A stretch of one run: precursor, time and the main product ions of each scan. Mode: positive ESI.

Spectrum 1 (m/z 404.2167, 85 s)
<mz>404.2128 402.0880 387.8090 387.2032 386.1996 369.1432 232.1195 220.0887 163.0792 162.0706 121.0955 81.0303</mz>
<int>1.000 0.007 0.008 0.015 0.050 0.009 0.021 0.005 0.021 0.034 0.011 0.009</int>

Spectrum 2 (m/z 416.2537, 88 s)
<mz>416.2480 401.2387 399.2522 398.2340 384.2191 381.2206 380.2224 369.2209 369.1943 368.2265 360.1815 339.1970 276.1248 254.1854 239.1434 206.0665 175.0854 136.0915 122.0885 83.0408 81.0618 57.0456</mz>
<int>1.000 0.034 0.035 0.352 0.159 0.048 0.067 0.047 0.036 0.078 0.032 0.034 0.032 0.033 0.032 0.046 0.046 0.057 0.031 0.043 0.067 0.032</int>

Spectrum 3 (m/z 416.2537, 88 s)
<mz>399.2355 398.2402 369.2173 368.2233 352.2270 323.2074 254.1833 188.1341 187.0805 175.0804 171.0853 163.1233 162.0492 147.0848 133.0524 121.0976 107.0667 91.0525 80.0435 70.0681 68.0447 56.0442</mz>
<int>0.539 0.318 0.314 0.374 0.333 0.388 0.448 0.580 0.912 0.363 0.363 0.342 0.376 0.657 0.424 0.380 0.376 0.350 1.000 0.365 0.418 0.316</int>

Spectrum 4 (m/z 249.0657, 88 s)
<mz>234.1452 233.2292 232.1194 231.9952 224.0795 219.0869 217.1148 217.0834 216.0624 210.1416 194.0849 191.0731 190.1120 186.0815 183.0699 173.1266 158.0292 157.0256 156.0384 151.0957 134.0886 95.0044</mz>
<int>0.230 0.334 0.648 0.295 0.186 0.273 0.341 0.477 0.282 0.269 0.213 0.418 0.337 0.385 0.495 1.000 0.177 0.342 0.894 0.558 0.504 0.718</int>

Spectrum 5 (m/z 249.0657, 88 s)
<mz>234.0656 176.0405 175.0614 167.0724 165.0661 156.9519 150.9760 147.0679 136.0688 134.9840 134.0804 122.0541 116.0412 109.0501 108.0777 107.0663 105.0624 95.0798 81.0642 59.0057 55.0476 53.0346</mz>
<int>0.618 0.424 0.580 0.426 0.530 0.398 0.374 0.989 0.453 0.530 0.449 0.396 0.621 0.552 0.827 0.601 0.770 0.515 0.408 0.733 1.000 0.601</int>

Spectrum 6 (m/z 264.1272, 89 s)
<mz>246.0935 237.0128 228.0876 228.0630 220.0777 208.0152 204.0796 202.0707 198.0084 197.0115 196.0124 190.0693 190.0259 183.0602 173.0823 161.0576 145.0477 122.0063 110.0127 108.0241 106.0204 95.9950</mz>
<int>0.073 0.109 0.077 0.053 0.083 0.168 0.105 0.126 0.035 0.186 1.000 0.069 0.098 0.111 0.089 0.042 0.067 0.130 0.057 0.128 0.103 0.111</int>

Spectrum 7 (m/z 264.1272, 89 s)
<mz>250.9163 208.9681 202.0673 197.0106 196.0100 186.0504 178.9782 177.0236 155.0895 150.0493 149.0150 148.0268 147.0612 145.0493 123.0250 121.0495 107.0348 99.0319 96.9983 74.9814 69.0273 54.9788</mz>
<int>0.141 0.057 0.097 0.102 1.000 0.054 0.048 0.048 0.053 0.075 0.046 0.067 0.054 0.063 0.096 0.117 0.077 0.076 0.049 0.141 0.103 0.048</int>

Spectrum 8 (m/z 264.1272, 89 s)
<mz>250.9085 199.9908 197.0110 196.0132 181.9996 180.9848 163.9588 163.0343 160.0424 148.0100 136.0330 123.0238 122.0200 122.0079 118.0138 107.0251 105.0165 93.9936 91.0078 74.9810 69.0279 55.0137</mz>
<int>0.490 0.238 0.238 0.612 0.246 1.000 0.311 0.219 0.229 0.911 0.213 0.306 0.337 0.777 0.357 0.331 0.404 0.306 0.345 0.256 0.823 0.331</int>

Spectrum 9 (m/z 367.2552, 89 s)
<mz>365.3920 365.1607 351.2047 351.1705 350.1199 333.1003 332.1727 331.1473 325.6537 309.1716 304.1416 255.1031 246.0398 240.0748 196.0707 93.9805</mz>
<int>0.208 0.208 0.265 0.299 0.602 0.264 0.512 0.397 1.000 0.164 0.205 0.445 0.595 0.635 0.341 0.602</int>

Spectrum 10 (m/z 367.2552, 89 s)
<mz>352.1420 352.0185 350.0694 349.1115 337.1393 326.1539 325.1078 321.1626 310.1570 258.1278 239.0424 222.9570 216.0872 204.1174 158.0439 141.0713 129.0574 128.0228 95.0394 76.9528 59.0086 55.0146</mz>
<int>0.332 0.361 0.440 0.325 0.353 0.293 0.197 0.551 0.416 0.508 0.192 0.561 0.219 0.214 0.425 0.208 0.602 0.296 0.217 0.384 1.000 0.413</int>

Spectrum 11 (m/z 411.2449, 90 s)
<mz>396.1776 369.1655 358.1665 340.1436 337.1334 296.1664 295.1550 285.1291 279.9674 223.0288 215.0314 202.0704 185.0258 181.9924 175.9527 147.0394 136.0249 119.9944 98.0474 96.0209 60.9866 54.0445</mz>
<int>0.313 0.446 0.431 0.304 0.560 0.325 0.348 0.282 0.302 0.293 0.448 0.333 0.387 0.607 0.341 0.321 0.316 0.317 1.000 0.379 0.399 0.552</int>

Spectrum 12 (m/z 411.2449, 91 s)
<mz>411.2453 397.2114 396.2186 395.2611 393.2311 386.2148 354.2054 350.1856 344.0695 306.2162 302.1801 284.1372 266.1084 234.1134 222.1063 200.0936 183.1361 165.0616 147.0921 138.0631 128.0330 69.0308</mz>
<int>1.000 0.026 0.016 0.012 0.016 0.017 0.014 0.024 0.012 0.024 0.011 0.009 0.018 0.012 0.018 0.016 0.020 0.011 0.019 0.011 0.027 0.027</int>

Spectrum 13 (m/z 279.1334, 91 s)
<mz>279.1329 262.1347 261.1258 247.1044 229.0953 216.1044 199.0733 195.1312 165.1028 149.0783 148.0744 147.0873 146.0786 133.0617 130.0669 120.0780 116.0408 115.0384 114.0515 106.0628 100.0364 87.0441</mz>
<int>1.000 0.065 0.206 0.171 0.063 0.027 0.025 0.029 0.089 0.064 0.225 0.080 0.039 0.035 0.134 0.040 0.053 0.224 0.034 0.040 0.045 0.034</int>

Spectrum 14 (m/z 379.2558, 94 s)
<mz>379.2541 364.1906 362.1883 355.2081 354.2083 351.2166 351.1913 338.1860 336.2058 333.1876 301.1885 225.1005 222.0581 205.1300 201.0965 193.1142 184.1047 138.0500 133.0788 121.0508 109.1009 101.0569</mz>
<int>1.000 0.041 0.021 0.024 0.037 0.019 0.022 0.015 0.024 0.017 0.015 0.012 0.023 0.032 0.027 0.020 0.025 0.038 0.022 0.013 0.015 0.031</int>

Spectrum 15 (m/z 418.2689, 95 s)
<mz>418.2687 401.2712 401.2031 400.6588 400.2568 385.2088 370.1980 357.2090 351.2160 344.2058 337.1028 240.1128 239.1221 232.1089 229.1564 190.0855 183.1380 175.0934 143.0180 95.0839</mz>
<int>1.000 0.013 0.014 0.005 0.089 0.006 0.006 0.015 0.014 0.012 0.008 0.012 0.023 0.012 0.006 0.023 0.021 0.021 0.018 0.014</int>

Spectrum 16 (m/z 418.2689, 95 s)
<mz>418.2718 401.2590 400.2584 382.2445 372.2043 357.2423 331.2033 331.0821 325.1113 316.0584 281.0229 252.1133 248.0883 233.1071 232.1079 199.0677 177.0635 175.0876 163.0853 130.0510 116.0511 109.0457</mz>
<int>1.000 0.123 0.389 0.035 0.035 0.047 0.037 0.054 0.068 0.042 0.039 0.056 0.035 0.053 0.287 0.051 0.077 0.120 0.057 0.034 0.052 0.043</int>

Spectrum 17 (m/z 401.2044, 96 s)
<mz>401.2056 387.2076 385.2402 385.1755 383.2022 372.1900 369.2208 369.1077 365.1742 360.1679 305.1222 290.2269 288.2102 270.1159 238.0990 221.0698 170.0180</mz>
<int>1.000 0.011 0.017 0.018 0.024 0.010 0.013 0.010 0.031 0.014 0.010 0.013 0.050 0.043 0.042 0.015 0.038</int>

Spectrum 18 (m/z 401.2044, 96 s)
<mz>401.2044 387.2238 385.2100 383.2090 373.2217 367.1971 365.2404 356.2131 355.2113 343.2404 340.2021 339.2007 327.6979 245.0108 243.0218 242.1650 232.1054 231.0750 183.0867 178.0874 163.0557 119.0313</mz>
<int>1.000 0.042 0.035 0.063 0.036 0.021 0.021 0.044 0.044 0.065 0.036 0.040 0.038 0.054 0.036 0.054 0.072 0.022 0.082 0.035 0.045 0.026</int>

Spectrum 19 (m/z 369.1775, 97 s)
<mz>369.1773 354.1755 353.2066 325.1550 310.3225 288.1045 287.0999 269.1532 269.0845 255.2034 250.1042 239.1762 224.1599 201.1054 156.0516 125.0603 117.0379 110.0336 105.0685 95.0483 93.0723 88.0349</mz>
<int>1.000 0.025 0.031 0.030 0.026 0.050 0.314 0.054 0.058 0.099 0.076 0.034 0.023 0.028 0.036 0.120 0.068 0.024 0.110 0.054 0.067 0.030</int>

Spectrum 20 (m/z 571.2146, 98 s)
<mz>571.2087 452.1466 451.1463 411.1504 410.1519 409.3663 409.1528 407.1316 380.1360 331.0739 289.0888 283.1353 245.0475 229.0648 157.1306</mz>
<int>1.000 0.016 0.033 0.022 0.245 0.008 0.754 0.019 0.008 0.014 0.040 0.012 0.012 0.012 0.010</int>

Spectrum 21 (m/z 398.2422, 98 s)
<mz>353.2019 287.1984 238.0831 198.1176 197.1015 174.0641 171.0666 163.0493 159.1026 146.0786 136.0652 132.0347 123.0560 122.0471 117.0422 114.0447 112.0283 109.0390 108.0352 107.0390 82.0199 69.0608</mz>
<int>0.360 0.468 0.225 0.180 0.201 0.185 0.276 0.192 0.191 0.224 0.333 0.337 0.206 0.303 0.181 1.000 0.787 0.674 0.468 0.277 0.386 0.200</int>

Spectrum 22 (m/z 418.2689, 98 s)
<mz>404.2255 402.2678 402.2257 401.2513 401.2099 400.2479 390.1957 382.2361 370.1991 366.2052 365.2001 325.0951 320.1252 315.2028 271.0782 233.0972 232.0948 226.1752 190.0847 175.0733 163.0736 149.0784</mz>
<int>0.151 0.196 0.137 0.283 0.188 1.000 0.251 0.127 0.114 0.129 0.180 0.205 0.118 0.124 0.115 0.465 0.503 0.165 0.312 0.439 0.198 0.116</int>

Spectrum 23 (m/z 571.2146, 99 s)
<mz>462.2834 453.1767 451.1427 412.1829 411.1656 410.1534 409.9675 409.3726 409.1515 384.1942 315.1748 278.0273 242.1001 201.0429</mz>
<int>0.057 0.040 0.027 0.011 0.021 0.219 0.038 0.023 1.000 0.035 0.037 0.074 0.067 0.050</int>

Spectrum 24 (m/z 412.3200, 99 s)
<mz>397.2847 396.3257 357.2081 284.0899 271.0489 270.1842 267.1618 242.1508 215.0654 199.0767 186.0654 147.0751 145.0571 126.1230 126.1126 109.0391 107.0748 98.0852 97.0532 95.0425 69.0589 56.0424</mz>
<int>0.049 0.051 0.038 0.039 0.039 0.052 0.092 0.042 0.072 0.056 0.077 0.052 0.103 0.044 0.067 0.043 0.066 1.000 0.058 0.044 0.067 0.044</int>

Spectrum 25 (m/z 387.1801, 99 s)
<mz>387.1785 376.2856 356.1786 346.1734 339.1402 333.2044 332.8322 329.1759 301.1837 271.1756 267.1066 147.0486 129.0408 122.0052 121.0550 106.0582 106.0358 105.1119 105.0590 81.0223 69.0247</mz>
<int>0.296 0.045 0.090 0.037 0.022 0.110 0.036 0.041 0.044 0.061 0.124 0.100 0.025 0.018 0.197 0.023 0.039 0.016 1.000 0.149 0.081</int>

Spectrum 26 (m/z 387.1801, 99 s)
<mz>371.1976 370.1949 357.1900 354.2172 353.1874 352.2006 301.1659 293.1500 271.1601 223.0821 220.0791 196.1188 192.0658 129.0413 121.0552 120.0683 112.0639 106.0583 105.0610 91.0407 85.0228 69.0234</mz>
<int>0.110 0.077 0.061 0.131 0.055 0.067 0.116 0.109 0.070 0.060 0.136 0.107 0.091 0.089 0.133 0.053 0.183 0.054 1.000 0.164 0.076 0.077</int>

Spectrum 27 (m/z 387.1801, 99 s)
<mz>356.1765 352.1810 329.1749 319.1850 301.1596 224.7568 217.1604 186.0488 164.0522 122.0559 121.0952 117.0399 112.0678 105.0581 99.0788 93.0582 93.0433 85.0153 77.0288 69.0249 59.0574 55.0073</mz>
<int>0.047 0.050 0.077 0.097 0.058 0.056 0.049 0.060 0.082 0.053 0.093 0.062 0.084 1.000 0.058 0.312 0.083 0.047 0.112 0.190 0.103 0.234</int>

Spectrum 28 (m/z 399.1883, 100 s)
<mz>399.1866 381.1671 355.1574 162.0179</mz>
<int>1.000 0.009 0.014 0.009</int>

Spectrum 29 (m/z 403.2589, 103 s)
<mz>403.2582 388.2147 387.2495 386.2560 385.2442 371.2354 370.2104 368.2353 367.2412 361.2666 353.2166 345.2188 302.2060 298.2209 260.1903 256.1957 222.1329 214.0701 160.0626 110.1087 89.9716 81.0595</mz>
<int>1.000 0.023 0.041 0.048 0.273 0.021 0.024 0.020 0.081 0.028 0.038 0.020 0.020 0.030 0.021 0.025 0.023 0.023 0.034 0.032 0.023 0.023</int>

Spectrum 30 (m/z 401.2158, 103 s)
<mz>386.2423 385.2499 384.2640 384.2294 383.2299 383.1956 371.2307 367.2335 366.2168 357.2109 357.1734 351.2045 350.1783 341.2223 324.1945 323.2065 272.1989 207.1028 134.0568 122.0796 112.0418 93.0675</mz>
<int>0.246 0.603 0.217 0.138 1.000 0.165 0.246 0.398 0.112 0.114 0.126 0.158 0.115 0.125 0.112 0.232 0.205 0.153 0.112 0.123 0.206 0.130</int>

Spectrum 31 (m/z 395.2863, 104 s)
<mz>395.2878 379.0982 378.2437 377.2331 368.2436 364.2131 349.2009 324.2441 291.1453 287.2119 273.1633 270.1415 270.1166 230.1484 186.0160 147.0755 147.0533</mz>
<int>1.000 0.014 0.024 0.025 0.012 0.013 0.011 0.011 0.014 0.024 0.013 0.015 0.005 0.018 0.008 0.022 0.011</int>

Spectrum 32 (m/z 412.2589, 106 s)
<mz>412.2557 396.2384 395.2296 381.2260 380.2327 370.2434 369.2571 364.2104 363.2050 338.2307 337.2242 303.2278 302.2259 301.2245 221.1099 185.0781 165.0879 124.0678 122.0554 119.0868 114.0524 112.0371</mz>
<int>0.667 0.156 0.204 0.151 0.408 0.109 0.133 0.078 0.158 0.081 0.216 0.079 0.276 1.000 0.060 0.057 0.058 0.072 0.070 0.254 0.209 0.172</int>

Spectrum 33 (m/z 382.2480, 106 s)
<mz>382.2515 364.1938 354.2077 351.2245 350.2180 339.1760 338.1442 334.2039 333.1933 322.1765 320.1671 314.2051 309.2142 308.2158 307.2130 295.2188 283.2075 211.0785 195.0882 185.1034 132.0779 112.0395</mz>
<int>0.322 0.053 0.054 0.129 0.295 0.082 0.046 0.069 0.153 0.049 0.055 0.045 0.058 0.302 1.000 0.060 0.087 0.057 0.104 0.056 0.050 0.046</int>

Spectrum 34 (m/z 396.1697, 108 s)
<mz>394.1105 381.1917 371.2314 364.1287 354.1882 326.2465 281.2422 276.1453 253.2006 251.1095 250.2563 250.1049 234.1539 229.1543 227.1024 211.1650 182.0423 166.8786 147.1056 135.8345 105.0607 87.0398</mz>
<int>0.047 0.065 0.137 0.034 0.056 0.024 0.051 0.084 0.061 0.165 0.044 1.000 0.058 0.041 0.124 0.037 0.071 0.077 0.083 0.036 0.146 0.072</int>

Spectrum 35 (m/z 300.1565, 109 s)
<mz>253.1492 239.1162 228.0937 227.1682 219.1378 213.8112 213.1444 201.1521 199.9521 184.1026 177.0562 126.9729 118.9415 118.0626 104.0423 95.0776</mz>
<int>0.131 0.268 1.000 0.502 0.276 0.126 0.149 0.324 0.179 0.668 0.150 0.268 0.510 0.554 0.425 0.515</int>

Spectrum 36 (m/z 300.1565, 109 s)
<mz>231.0813 215.1431 184.1001 172.0775 167.0518 158.0615 154.0679 147.1090 132.0707 119.0781 117.0509 113.0072 93.0520 80.0427 79.0504 67.0481 61.0049</mz>
<int>0.149 0.180 0.264 0.383 0.286 0.337 0.087 0.216 0.381 0.472 0.420 0.136 0.167 0.110 0.215 1.000 0.546</int>

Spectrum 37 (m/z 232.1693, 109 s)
<mz>219.0774 190.1118 187.1392 180.0689 164.0976 162.1148 158.0637 150.0864 149.0911 136.1045 135.1092 122.0530 112.0893 111.0358 109.1017 107.0775 96.0370 94.0669 93.0624 81.0617 56.0450 55.0487</mz>
<int>0.173 0.189 0.148 0.152 0.158 0.157 0.324 0.331 0.130 0.098 0.624 0.203 0.189 0.148 0.323 0.351 1.000 0.208 0.218 0.118 0.294 0.143</int>

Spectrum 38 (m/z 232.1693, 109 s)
<mz>175.1397 159.1113 144.0355 142.0582 131.0737 121.0442 119.0891 119.0779 117.0548 105.0615 96.0386 94.0664 93.0649 91.0494 85.0242 82.0631 80.0398 79.0507 69.0288 67.0467 55.0491 55.0112</mz>
<int>0.165 0.123 0.206 0.209 0.132 0.132 0.155 0.198 0.102 0.300 1.000 0.177 0.155 0.362 0.215 0.182 0.106 0.351 0.102 0.349 0.601 0.359</int>

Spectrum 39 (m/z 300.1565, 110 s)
<mz>300.1557 286.1099 285.1291 273.1501 271.1375 243.1400 213.1856 187.1078 186.0609 159.1143 141.1217 137.0970 133.0844 115.0348</mz>
<int>1.000 0.008 0.013 0.011 0.012 0.018 0.010 0.039 0.031 0.008 0.032 0.014 0.018 0.030</int>

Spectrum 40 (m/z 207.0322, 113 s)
<mz>207.0300 194.0013 193.0000 191.9990 190.9988 190.9717 190.0264 189.0228 162.9673 147.0274 133.0120 123.0814 109.1016 108.0781 97.1023 97.0620 91.0500 83.0828 73.0446 69.0713 67.0530 55.0534</mz>
<int>1.000 0.028 0.096 0.155 0.590 0.024 0.027 0.022 0.028 0.020 0.102 0.022 0.023 0.021 0.018 0.019 0.022 0.030 0.148 0.030 0.035 0.074</int>

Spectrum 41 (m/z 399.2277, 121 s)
<mz>383.1744 382.1669 381.1637 372.1820 371.1846 368.1512 367.1498 363.1575 354.1627 353.1661 350.1397 349.1372 343.1753 339.1621 338.1420 322.1480 321.1436 312.1558 239.0214 223.0285 147.9838 123.0182</mz>
<int>0.076 0.244 1.000 0.170 0.184 0.065 0.125 0.054 0.044 0.064 0.043 0.044 0.062 0.044 0.059 0.069 0.202 0.056 0.041 0.045 0.077 0.041</int>

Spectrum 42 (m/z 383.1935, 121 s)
<mz>383.1990 368.1279 366.1986 365.1259 355.1467 353.1674 351.1707 351.1526 341.1766 341.1465 340.1906 340.1487 320.1861 315.1563 311.1325 308.9039 265.1978 201.0503 105.0205 87.0006</mz>
<int>0.421 0.220 0.055 0.212 0.237 0.111 0.060 0.092 0.032 0.055 0.105 0.083 0.105 0.137 0.133 0.145 0.032 0.084 1.000 0.100</int>

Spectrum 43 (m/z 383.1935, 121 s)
<mz>383.1971 369.1885 368.1532 367.1792 367.1462 366.1881 365.1274 355.1504 354.1626 352.1868 351.1494 340.1314 339.0468 322.1251 308.1624 287.1525 255.1559 226.0605 217.1207 208.0685 169.0430 105.0221</mz>
<int>0.528 0.122 0.067 0.172 0.144 0.119 0.103 0.264 0.071 0.081 0.608 0.113 0.128 0.164 0.084 0.130 0.084 0.212 0.309 0.095 0.122 1.000</int>

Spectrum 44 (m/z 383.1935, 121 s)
<mz>323.1600 252.0902 226.0341 223.0353 212.0632 211.0270 189.0469 185.0489 162.0278 161.0163 160.0542 159.0361 131.0127 126.0069 123.0627 120.0314 106.0167 105.0227 94.0207 80.0065 57.0266 55.0114</mz>
<int>0.175 0.188 0.224 0.147 0.198 0.258 0.192 0.143 0.283 0.289 0.171 0.301 0.158 0.261 0.181 0.180 0.152 1.000 0.375 0.161 0.207 0.192</int>

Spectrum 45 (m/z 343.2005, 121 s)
<mz>326.2438 311.1511 311.1246 305.0594 263.0960 262.0920 261.0695 252.0697 237.0682 235.0484 224.0511 213.0939 212.0930 210.0338 209.0345 183.0504 177.0149 171.0623 171.0469 147.0596 141.0172 133.0432</mz>
<int>0.378 0.308 0.349 0.169 0.332 0.188 0.383 0.237 0.197 0.345 0.272 1.000 0.845 0.148 0.881 0.147 0.304 0.290 0.239 0.119 0.258 0.471</int>

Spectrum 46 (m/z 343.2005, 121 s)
<mz>277.1164 250.0414 213.0992 212.0861 209.0370 198.0643 197.0770 197.0594 188.0502 182.0230 173.0556 173.0299 162.0731 158.0394 133.0470 123.0648 122.0265 121.0494 119.0344 70.0207 57.0301 56.0077</mz>
<int>0.220 0.290 0.263 0.810 1.000 0.186 0.203 0.240 0.189 0.252 0.200 0.260 0.233 0.228 0.618 0.225 0.233 0.387 0.233 0.248 0.189 0.194</int>

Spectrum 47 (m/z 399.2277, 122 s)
<mz>382.1681 381.8213 381.1597 372.1935 372.1783 371.1796 355.1985 354.1121 353.1680 351.1666 349.1501 349.1244 343.1816 339.1491 321.1432 311.1543 301.1317 204.0512 167.0620 152.0169 103.8514 95.0362</mz>
<int>0.769 0.105 0.134 0.350 0.416 1.000 0.127 0.295 0.103 0.202 0.178 0.248 0.464 0.142 0.223 0.153 0.240 0.172 0.232 0.334 0.204 0.152</int>

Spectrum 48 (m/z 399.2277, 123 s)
<mz>372.1854 371.1804 355.1826 343.1877 327.1938 321.1390 269.1503 267.0526 227.0394 225.0438 215.0295 200.0340 189.0467 187.0342 176.0860 176.0356 161.0537 161.0192 146.0466 144.0110 98.0504 81.0236</mz>
<int>0.378 0.419 0.285 1.000 0.219 0.238 0.234 0.364 0.308 0.405 0.207 0.223 0.338 0.363 0.223 0.279 0.231 0.443 0.208 0.290 0.559 0.417</int>

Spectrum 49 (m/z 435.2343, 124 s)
<mz>435.2292 418.1814 411.2125 394.1003 377.2682 376.2413 370.1642 355.1974 342.6849 327.1883 304.1421 299.1133 288.1778 261.0667 239.1587 188.0862 187.1441 108.0361 60.0811</mz>
<int>1.000 0.031 0.191 0.139 0.076 0.044 0.054 0.040 0.034 0.023 0.026 0.096 0.063 0.026 0.163 0.043 0.039 0.076 0.038</int>

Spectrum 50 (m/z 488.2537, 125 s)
<mz>488.2574 473.2202 445.0606 439.2443 404.2355 398.1911 391.2247 380.2259 375.2065 364.2270 363.2247 362.1971 333.1708 317.2034 248.0973 237.9976 210.0721 165.1274 135.1163 116.1044 89.8730 73.0437</mz>
<int>1.000 0.042 0.020 0.023 0.119 0.025 0.027 0.024 0.015 0.013 0.019 0.018 0.036 0.023 0.012 0.023 0.013 0.017 0.041 0.021 0.043 0.024</int>

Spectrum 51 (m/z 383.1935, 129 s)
<mz>383.1931 368.2008 367.2033 358.2173 357.2159 352.2375 351.2352 351.2200 349.2010 340.2404 340.2183 339.2019 332.1811 329.2155 321.1960 311.2025 289.1985 218.0408 202.1559 158.0410 105.0676 69.0315</mz>
<int>1.000 0.133 0.384 0.104 0.774 0.058 0.049 0.075 0.024 0.031 0.024 0.079 0.027 0.041 0.066 0.034 0.027 0.023 0.045 0.025 0.024 0.034</int>

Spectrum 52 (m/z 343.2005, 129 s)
<mz>343.1989 326.2050 311.1713 283.1183 260.9884 258.9997 237.1275 235.1041 231.1653 231.1080 230.1717 223.1084 213.1452 212.1436 209.0887 198.1318 191.0736 185.1342 177.0612 174.9452 147.1145 115.0355</mz>
<int>1.000 0.079 0.083 0.072 0.059 0.080 0.043 0.104 0.074 0.113 0.069 0.123 0.064 0.236 0.112 0.046 0.099 0.041 0.059 0.056 0.131 0.091</int>

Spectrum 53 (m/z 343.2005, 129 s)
<mz>343.1991 250.0979 231.1130 223.1006 212.1453 209.0871 197.1322 191.0770 177.0595 174.9508 171.1133 146.0816 135.0589 133.1001 126.0966 125.1035 124.0739 121.0986 119.0839 118.0673 115.0383 87.0446</mz>
<int>0.991 0.215 0.273 0.194 1.000 0.575 0.245 0.378 0.617 0.629 0.318 0.320 0.231 0.598 0.237 0.338 0.212 0.487 0.285 0.259 0.496 0.406</int>

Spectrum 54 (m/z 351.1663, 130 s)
<mz>351.1678 335.3245 309.2272 296.2131 296.1260 271.1221 267.0008 241.1919 226.1723 223.1503 216.9237 154.0742</mz>
<int>1.000 0.020 0.038 0.025 0.012 0.062 0.011 0.025 0.019 0.017 0.017 0.022</int>

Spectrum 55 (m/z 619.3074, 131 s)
<mz>619.3064 605.4009 603.3156 589.2873 587.2911 565.4238 559.2936 538.8015 515.3530 497.2489 434.2447 364.2304 340.1923 277.1821 239.0915 219.0988 201.0705 191.1066 180.0644 177.1063 174.1477 171.1172</mz>
<int>1.000 0.059 0.118 0.130 0.180 0.097 0.063 0.188 0.073 0.073 0.149 0.143 0.103 0.193 0.101 0.079 0.105 0.073 0.105 0.068 0.171 0.078</int>

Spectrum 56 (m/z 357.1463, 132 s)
<mz>357.1469 355.1057 342.2594 324.1383 317.1671 301.0735 148.0692 115.0355 97.1033</mz>
<int>1.000 0.017 0.029 0.007 0.019 0.009 0.011 0.026 0.013</int>

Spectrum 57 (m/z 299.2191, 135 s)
<mz>299.2190 284.0522 259.1436 224.0911 214.7594 209.0415 168.1210 75.0415 57.0684</mz>
<int>1.000 0.006 0.009 0.010 0.008 0.005 0.015 0.008 0.014</int>

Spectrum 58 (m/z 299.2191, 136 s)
<mz>299.2164 203.1396 123.1131 106.0650 100.0733</mz>
<int>1.000 0.139 0.294 0.243 0.192</int>

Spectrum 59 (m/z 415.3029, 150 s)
<mz>415.7043 415.2978</mz>
<int>0.046 1.000</int>

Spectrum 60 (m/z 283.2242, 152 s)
<mz>229.2343 227.1629 211.2263 146.1215 143.1295 111.1330 71.1028 69.0846 57.0847</mz>
<int>0.274 0.262 0.249 0.352 0.359 0.147 0.658 0.236 1.000</int>

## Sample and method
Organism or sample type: Antarctic bacteria
Acquired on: Agilent QTOF
Study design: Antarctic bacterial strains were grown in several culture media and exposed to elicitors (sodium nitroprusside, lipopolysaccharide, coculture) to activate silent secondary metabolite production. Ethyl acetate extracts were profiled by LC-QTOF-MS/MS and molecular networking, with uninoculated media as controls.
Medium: ISP4
Treatment: untreated control
Data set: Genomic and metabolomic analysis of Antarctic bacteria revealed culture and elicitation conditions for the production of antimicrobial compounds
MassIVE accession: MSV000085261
